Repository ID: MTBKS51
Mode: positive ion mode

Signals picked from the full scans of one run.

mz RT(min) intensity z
493.431 16.57 1.7e2 -
581.501 16.58 1.7e2 -
614.487 16.59 2.4e2 -
612.500 16.60 4.1e2 1
612.494 16.61 3.8e2 -
531.433 16.61 1.9e2 -
578.533 16.61 1.7e2 -
658.516 16.62 2.0e2 -
568.471 16.62 3.7e2 1
617.478 16.62 1.9e2 -
539.469 16.62 1.7e2 -
489.385 16.63 1.8e2 -
573.447 16.64 2.4e2 -
580.535 16.64 1.7e2 -
591.502 16.65 1.7e2 -
561.464 16.65 1.7e2 -
605.523 16.66 1.8e2 -
481.424 16.67 1.7e2 -
524.453 16.68 3.3e2 -
529.420 16.68 2.7e2 1
538.478 16.68 2.2e2 -
480.419 16.68 1.8e2 -
447.348 16.68 1.8e2 -
485.376 16.68 2.2e2 1
441.356 16.68 1.8e2 1
401.280 16.69 1.8e2 -
391.271 16.70 1.7e3 -
413.258 16.70 5.8e2 1
392.280 16.70 5.8e2 -
149.020 16.70 4.5e2 -
803.533 16.70 2.7e2 1
491.416 16.71 1.7e2 -
393.293 16.73 3.1e2 -
371.304 16.73 2.6e2 -
557.447 16.73 1.7e2 -
524.471 16.74 2.0e2 -
571.467 16.74 1.7e2 -
526.431 16.75 2.1e2 -
531.441 16.79 1.8e2 -
610.173 16.81 1.4e3 1
572.441 16.82 1.8e2 -
624.191 16.83 2.5e2 1
557.455 16.83 1.7e2 -
576.503 16.84 1.7e2 -
593.515 16.85 1.8e2 -
538.485 16.87 1.8e2 -
618.551 16.87 1.7e2 -
577.489 16.88 1.7e2 -
615.491 16.88 1.7e2 -
391.284 16.90 3.0e2 -
503.413 16.90 1.7e2 -
622.570 16.90 1.7e2 -
482.407 16.90 2.0e2 -
551.481 16.90 1.8e2 -
574.485 16.90 1.8e2 -
489.392 16.90 1.8e2 -
517.430 16.91 1.7e2 -
612.516 16.92 1.8e2 -
563.479 16.92 1.7e2 -
579.506 16.93 1.7e2 -
618.541 16.94 1.9e2 -
658.514 16.95 2.2e2 -
536.154 16.96 1.1e3 1
603.510 16.96 1.8e2 -
543.439 16.98 1.7e2 1
764.522 17.00 3.1e2 1
586.467 17.00 1.7e2 -
601.484 17.03 2.1e2 -
535.470 17.03 2.1e2 -
616.510 17.03 1.9e2 -
631.526 17.03 1.8e2 -
612.514 17.03 1.7e2 -
522.473 17.04 1.7e2 -
675.663 17.05 5.8e3 1
340.354 17.05 3.7e2 -
521.461 17.05 2.1e2 -
559.464 17.05 2.0e2 -
549.485 17.05 1.9e2 -
509.461 17.05 1.9e2 -
510.469 17.05 1.7e2 -
339.326 17.06 2.2e3 -
338.770 17.06 1.8e3 -
338.870 17.06 1.7e3 -
338.612 17.06 8.8e2 -
321.307 17.06 5.4e2 1
531.439 17.06 2.5e2 -
406.321 17.06 2.1e2 -
550.504 17.06 2.0e2 -
533.460 17.06 1.9e2 -
527.422 17.06 1.9e2 -
545.454 17.06 1.8e2 -
562.509 17.06 1.7e2 -
228.189 17.06 4.4e2 -
489.398 17.06 2.2e2 -
493.432 17.06 2.0e2 -
465.399 17.06 1.9e2 -
523.477 17.06 1.7e2 -
454.392 17.07 3.3e2 -
551.482 17.07 2.4e2 -
658.524 17.07 2.2e2 -
569.472 17.07 2.1e2 -
493.429 17.07 2.1e2 -
607.529 17.07 2.0e2 -
615.497 17.07 2.0e2 -
547.470 17.07 1.9e2 -
515.414 17.07 1.9e2 -
564.514 17.07 1.8e2 -
633.542 17.07 1.8e2 -
496.441 17.07 1.8e2 -
636.590 17.07 1.7e2 -
592.556 17.07 1.7e2 -
447.355 17.07 1.7e2 -
312.318 17.08 3.1e2 -
517.426 17.08 2.3e2 -
503.412 17.08 2.3e2 -
487.379 17.08 2.1e2 -
580.548 17.08 2.0e2 -
600.487 17.08 1.9e2 -
589.495 17.08 1.9e2 -
584.483 17.08 1.7e2 -
650.633 17.08 1.7e2 -
626.543 17.08 1.7e2 -
570.458 17.09 2.4e2 -
617.509 17.09 2.2e2 -
579.506 17.09 2.1e2 -
603.512 17.09 2.0e2 -
536.485 17.09 1.9e2 -
449.370 17.09 1.8e2 -
552.520 17.09 1.8e2 -
619.535 17.09 1.8e2 -
606.553 17.10 2.2e2 -
605.521 17.10 2.1e2 -
557.453 17.10 2.1e2 -
550.496 17.10 2.1e2 -
468.394 17.10 2.0e2 -
556.448 17.10 1.8e2 -
634.602 17.10 1.7e2 -
440.353 17.11 2.5e2 -
573.462 17.11 2.2e2 -
538.491 17.11 2.2e2 -
628.522 17.11 1.8e2 -
548.478 17.11 1.8e2 -
656.546 17.11 1.7e2 -
498.396 17.11 1.7e2 -
543.435 17.12 1.7e2 -
571.463 17.13 2.3e2 -
454.377 17.13 2.3e2 -
597.498 17.13 1.7e2 -
484.377 17.14 3.0e2 -
524.479 17.14 2.1e2 -
621.546 17.14 1.9e2 -
496.442 17.14 1.7e2 -
563.472 17.15 2.7e2 -
578.527 17.15 2.2e2 -
590.525 17.15 1.9e2 -
589.503 17.15 1.8e2 -
513.407 17.15 1.7e2 -
563.482 17.16 2.6e2 -
461.370 17.16 2.0e2 -
610.558 17.16 1.9e2 -
609.540 17.16 1.8e2 -
531.431 17.17 2.3e2 -
562.498 17.17 2.1e2 -
481.425 17.17 1.7e2 -
577.508 17.17 1.7e2 -
594.542 17.17 2.9e2 -
608.561 17.17 2.4e2 -
619.514 17.17 2.2e2 -
507.444 17.17 2.2e2 -
550.503 17.17 2.1e2 -
549.475 17.17 2.0e2 -
489.403 17.17 1.7e2 -
580.538 17.18 2.0e2 -
574.493 17.18 1.7e2 -
528.408 17.19 2.6e2 -
572.450 17.19 2.6e2 -
401.280 17.19 2.0e2 -
498.392 17.19 1.9e2 -
659.541 17.19 1.7e2 -
614.493 17.20 2.5e2 -
590.532 17.20 2.0e2 -
523.471 17.20 1.8e2 -
593.513 17.21 1.9e2 -
542.427 17.21 1.8e2 -
576.519 17.21 1.8e2 -
564.514 17.22 2.3e2 -
586.475 17.22 1.9e2 -
517.433 17.23 2.0e2 -
536.486 17.23 2.0e2 -
102.126 17.23 2.0e2 -
623.557 17.23 1.8e2 -
550.498 17.23 2.1e2 -
526.424 17.23 2.0e2 -
419.315 17.23 1.9e2 -
520.453 17.23 1.7e2 -
587.480 17.24 1.8e2 -
606.549 17.25 2.3e2 -
578.537 17.25 1.9e2 -
441.364 17.25 1.7e2 -
531.439 17.26 2.3e2 -
487.377 17.26 1.8e2 -
423.338 17.26 1.8e2 -
548.483 17.27 1.8e2 -
562.498 17.28 2.0e2 -
445.315 17.28 1.9e2 -
601.501 17.28 1.8e2 -
618.547 17.28 2.2e2 -
482.408 17.28 2.1e2 -
596.546 17.29 2.1e2 -
549.483 17.29 2.0e2 -
552.510 17.29 1.9e2 -
656.543 17.29 1.7e2 -
588.503 17.31 1.7e2 -
592.544 17.32 2.0e2 -
576.503 17.32 1.9e2 -
535.474 17.33 2.1e2 -
621.549 17.33 1.8e2 -
589.504 17.33 1.7e2 -
580.539 17.34 2.2e2 -
410.342 17.34 1.8e2 -
694.490 17.35 3.1e2 -
610.567 17.35 1.9e2 -
556.442 17.35 1.7e2 -
763.506 17.36 5.0e2 -
750.514 17.36 3.8e2 1
708.505 17.36 2.8e2 -
524.483 17.36 1.8e2 -
764.525 17.37 5.6e2 1
709.521 17.37 2.0e2 -
617.504 17.37 1.7e2 -
663.450 17.38 3.8e2 1
564.506 17.38 2.1e2 -
538.495 17.38 1.8e2 -
517.426 17.39 2.3e2 -
573.467 17.39 2.2e2 -
489.394 17.39 2.1e2 -
542.435 17.39 1.7e2 -
454.370 17.40 2.1e2 -
548.488 17.40 1.8e2 -
612.523 17.40 1.7e2 -
524.475 17.41 1.8e2 -
584.487 17.41 1.8e2 -
594.557 17.42 2.3e2 -
658.511 17.42 1.7e2 -
614.493 17.43 2.3e2 -
482.410 17.43 2.1e2 -
580.534 17.44 2.1e2 -
636.593 17.44 1.8e2 -
620.564 17.45 2.2e2 -
549.481 17.45 1.9e2 -
562.495 17.45 2.0e2 -
604.542 17.45 2.0e2 -
633.547 17.45 1.7e2 -
702.533 17.45 1.7e2 -
591.509 17.46 1.8e2 -
816.629 17.46 1.7e2 1
618.555 17.47 2.1e2 -
592.536 17.47 2.1e2 -
606.556 17.47 2.0e2 -
648.602 17.47 1.8e2 -
602.529 17.47 1.7e2 -
772.603 17.48 2.4e2 1
587.485 17.48 1.7e2 -
702.546 17.48 1.7e2 -
607.537 17.49 1.9e2 -
605.525 17.50 1.8e2 -
538.503 17.50 1.7e2 -
758.212 17.50 2.0e2 1
590.525 17.50 1.9e2 -
728.578 17.51 2.7e2 1
624.574 17.51 2.1e2 -
566.527 17.51 1.9e2 -
593.520 17.51 1.8e2 -
594.567 17.51 1.8e2 -
684.559 17.52 3.4e2 1
620.572 17.52 2.1e2 -
552.509 17.53 2.1e2 -
545.461 17.53 1.7e2 -
698.206 17.54 2.2e2 1
570.464 17.54 2.2e2 -
615.500 17.54 1.9e2 -
645.513 17.54 1.7e2 -
684.192 17.55 6.8e2 1
640.533 17.55 2.8e2 1
632.570 17.55 1.9e2 -
454.370 17.55 1.9e2 -
601.488 17.55 2.2e2 -
547.476 17.55 1.8e2 -
561.489 17.55 1.7e2 -
686.578 17.55 1.7e2 -
596.506 17.56 3.0e2 -
573.465 17.56 2.2e2 -
616.506 17.56 2.1e2 -
634.583 17.56 2.0e2 -
576.509 17.57 2.0e2 -
597.495 17.57 2.0e2 -
552.488 17.58 3.1e2 -
553.477 17.58 2.1e2 -
565.494 17.58 1.9e2 -
699.581 17.58 1.7e2 -
566.518 17.59 2.4e2 -
557.450 17.59 2.3e2 -
508.452 17.59 2.1e2 -
622.578 17.59 1.9e2 -
600.486 17.59 1.9e2 -
103.954 17.60 2.5e2 -
513.409 17.60 2.4e2 1
144.976 17.61 5.6e2 -
146.977 17.61 3.6e2 -
636.599 17.61 1.8e2 -
602.508 17.61 1.8e2 -
566.511 17.61 2.5e2 -
571.465 17.61 1.9e2 -
357.254 17.61 1.8e2 -
648.596 17.62 1.7e2 -
552.503 17.63 2.3e2 -
616.515 17.63 2.0e2 -
401.278 17.64 2.2e2 -
566.524 17.64 2.1e2 -
579.502 17.64 1.8e2 -
574.486 17.64 1.7e2 -
487.374 17.65 1.9e2 -
586.470 17.65 1.8e2 -
459.340 17.66 1.8e2 -
604.536 17.66 2.2e2 -
634.581 17.66 2.0e2 -
595.515 17.66 2.0e2 -
646.577 17.66 1.9e2 -
624.575 17.66 1.8e2 -
776.220 17.66 1.7e2 1
473.362 17.66 1.7e2 -
531.435 17.67 2.6e2 -
571.470 17.67 2.3e2 -
521.455 17.67 2.2e2 -
445.321 17.67 2.0e2 -
522.467 17.67 2.0e2 -
658.537 17.68 2.0e2 -
568.511 17.68 2.0e2 -
559.472 17.68 1.9e2 -
401.278 17.68 1.9e2 -
621.552 17.68 1.7e2 -
623.554 17.68 1.7e2 -
607.528 17.69 1.9e2 -
550.501 17.69 1.9e2 -
632.564 17.69 1.8e2 -
572.455 17.70 2.4e2 -
593.520 17.70 2.0e2 -
567.487 17.70 1.9e2 -
537.489 17.70 1.9e2 -
563.488 17.71 2.2e2 -
583.485 17.71 1.8e2 -
520.452 17.71 1.7e2 -
519.445 17.72 2.4e2 -
521.460 17.72 2.3e2 -
536.486 17.72 1.9e2 -
468.395 17.72 1.9e2 -
620.575 17.72 1.8e2 -
524.483 17.72 1.8e2 -
552.519 17.72 1.8e2 -
473.365 17.72 1.8e2 -
532.451 17.72 1.7e2 -
610.562 17.72 2.0e2 -
538.504 17.72 1.8e2 -
588.512 17.72 1.7e2 -
600.487 17.73 1.8e2 -
589.500 17.73 1.8e2 -
636.588 17.73 1.7e2 -
513.406 17.73 1.7e2 -
583.476 17.73 1.7e2 -
573.473 17.74 2.3e2 -
491.415 17.74 2.3e2 -
410.340 17.74 2.2e2 1
509.458 17.74 2.2e2 -
601.503 17.74 2.1e2 -
495.443 17.74 2.0e2 -
482.411 17.74 2.0e2 -
586.477 17.74 2.0e2 -
566.528 17.74 1.9e2 -
564.520 17.74 1.9e2 -
522.472 17.74 1.9e2 -
542.429 17.74 1.8e2 -
556.447 17.74 1.8e2 -
440.355 17.75 2.5e2 -
507.444 17.75 2.4e2 -
523.469 17.75 2.1e2 -
485.374 17.75 1.9e2 -
578.536 17.75 1.9e2 -
587.493 17.75 1.9e2 -
529.423 17.76 2.4e2 -
614.490 17.76 2.3e2 -
587.482 17.76 1.9e2 -
467.412 17.76 1.8e2 -
645.526 17.76 1.7e2 -
576.518 17.76 1.7e2 -
498.390 17.76 1.7e2 -
526.426 17.76 1.7e2 -
503.412 17.77 2.5e2 -
505.430 17.77 2.5e2 -
454.374 17.77 2.4e2 -
493.429 17.77 2.3e2 -
